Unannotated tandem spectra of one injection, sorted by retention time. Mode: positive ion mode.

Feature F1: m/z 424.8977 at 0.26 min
{"mz": 58.9610, "int": 2}
{"mz": 90.9769, "int": 100}
{"mz": 163.1515, "int": 2}
{"mz": 190.0270, "int": 2}
{"mz": 220.9353, "int": 64}
{"mz": 241.7762, "int": 2}
{"mz": 288.9231, "int": 30}

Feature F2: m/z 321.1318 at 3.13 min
{"mz": 70.0656, "int": 13}
{"mz": 86.0965, "int": 9}
{"mz": 90.0935, "int": 6}
{"mz": 114.0925, "int": 6}
{"mz": 287.7759, "int": 7}
{"mz": 321.1311, "int": 100}

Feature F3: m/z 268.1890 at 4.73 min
{"mz": 68.1008, "int": 5}
{"mz": 91.8657, "int": 14}
{"mz": 91.8711, "int": 11}
{"mz": 250.1782, "int": 84}
{"mz": 251.1806, "int": 7}
{"mz": 268.1890, "int": 100}

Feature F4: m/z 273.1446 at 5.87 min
{"mz": 72.0811, "int": 5}
{"mz": 125.9814, "int": 5}
{"mz": 195.1617, "int": 6}
{"mz": 254.2481, "int": 6}
{"mz": 273.1439, "int": 100}

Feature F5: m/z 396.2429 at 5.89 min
{"mz": 147.1852, "int": 7}
{"mz": 337.2067, "int": 17}
{"mz": 355.2156, "int": 38}
{"mz": 356.2203, "int": 11}
{"mz": 373.2267, "int": 100}
{"mz": 379.4483, "int": 7}

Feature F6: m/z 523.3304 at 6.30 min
{"mz": 56.9655, "int": 3}
{"mz": 88.0391, "int": 1}
{"mz": 141.0224, "int": 4}
{"mz": 143.0382, "int": 3}
{"mz": 159.0330, "int": 2}
{"mz": 161.0488, "int": 4}
{"mz": 175.0277, "int": 3}
{"mz": 193.0388, "int": 2}
{"mz": 213.1173, "int": 3}
{"mz": 217.1117, "int": 2}
{"mz": 219.1268, "int": 2}
{"mz": 227.1317, "int": 7}
{"mz": 231.1267, "int": 3}
{"mz": 237.1535, "int": 2}
{"mz": 245.1427, "int": 11}
{"mz": 253.1484, "int": 8}
{"mz": 255.1638, "int": 21}
{"mz": 263.1550, "int": 2}
{"mz": 271.1588, "int": 15}
{"mz": 272.1617, "int": 1}
{"mz": 273.1737, "int": 17}
{"mz": 281.1426, "int": 37}
{"mz": 281.1689, "int": 1}
{"mz": 282.1469, "int": 2}
{"mz": 289.1678, "int": 2}
{"mz": 290.1478, "int": 5}
{"mz": 291.1840, "int": 3}
{"mz": 299.1534, "int": 100}
{"mz": 300.1573, "int": 8}
{"mz": 317.1638, "int": 25}
{"mz": 318.1696, "int": 2}
{"mz": 322.1723, "int": 2}
{"mz": 339.2909, "int": 2}
{"mz": 402.2360, "int": 3}
{"mz": 505.3230, "int": 2}
{"mz": 523.3314, "int": 27}

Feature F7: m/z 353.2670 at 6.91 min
{"mz": 64.0417, "int": 4}
{"mz": 92.1163, "int": 6}
{"mz": 123.0420, "int": 9}
{"mz": 202.9424, "int": 5}
{"mz": 237.1099, "int": 6}
{"mz": 268.2733, "int": 5}
{"mz": 295.1491, "int": 7}
{"mz": 349.8586, "int": 6}
{"mz": 353.2668, "int": 100}

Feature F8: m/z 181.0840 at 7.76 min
{"mz": 56.9653, "int": 8}
{"mz": 57.9354, "int": 3}
{"mz": 61.9071, "int": 3}
{"mz": 85.0293, "int": 3}
{"mz": 91.8649, "int": 3}
{"mz": 91.8696, "int": 3}
{"mz": 97.9914, "int": 4}
{"mz": 98.9615, "int": 5}
{"mz": 107.0859, "int": 3}
{"mz": 111.9688, "int": 4}
{"mz": 113.9641, "int": 6}
{"mz": 116.9722, "int": 100}
{"mz": 123.0417, "int": 21}
{"mz": 123.0808, "int": 5}
{"mz": 139.0759, "int": 3}
{"mz": 139.9881, "int": 28}
{"mz": 140.0685, "int": 8}
{"mz": 148.9624, "int": 4}
{"mz": 151.8253, "int": 3}
{"mz": 181.0841, "int": 12}

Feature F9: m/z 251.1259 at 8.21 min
{"mz": 193.0841, "int": 81}
{"mz": 251.1255, "int": 100}

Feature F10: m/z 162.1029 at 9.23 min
{"mz": 51.9868, "int": 4}
{"mz": 62.9824, "int": 6}
{"mz": 105.0338, "int": 7}
{"mz": 122.0718, "int": 6}
{"mz": 150.0402, "int": 5}
{"mz": 162.1027, "int": 100}

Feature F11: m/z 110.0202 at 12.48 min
{"mz": 67.0546, "int": 2}
{"mz": 67.9354, "int": 4}
{"mz": 68.9355, "int": 1}
{"mz": 68.9432, "int": 7}
{"mz": 68.9826, "int": 1}
{"mz": 69.0452, "int": 2}
{"mz": 69.9345, "int": 10}
{"mz": 70.9422, "int": 1}
{"mz": 72.9375, "int": 3}
{"mz": 73.9379, "int": 1}
{"mz": 77.9991, "int": 16}
{"mz": 82.0654, "int": 1}
{"mz": 83.0607, "int": 2}
{"mz": 86.0067, "int": 3}
{"mz": 87.0043, "int": 100}
{"mz": 88.0044, "int": 4}
{"mz": 90.9478, "int": 3}
{"mz": 92.0496, "int": 1}
{"mz": 93.0450, "int": 2}
{"mz": 94.0289, "int": 2}
{"mz": 96.0094, "int": 10}
{"mz": 97.0099, "int": 1}
{"mz": 100.0246, "int": 2}
{"mz": 105.0034, "int": 3}

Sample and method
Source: Pseudomonas psychrophila
MS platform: Q Exactive
Preparation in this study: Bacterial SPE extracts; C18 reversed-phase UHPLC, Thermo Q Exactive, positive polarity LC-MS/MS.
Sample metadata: method: C18 RP, positive, Q Exactive
Study: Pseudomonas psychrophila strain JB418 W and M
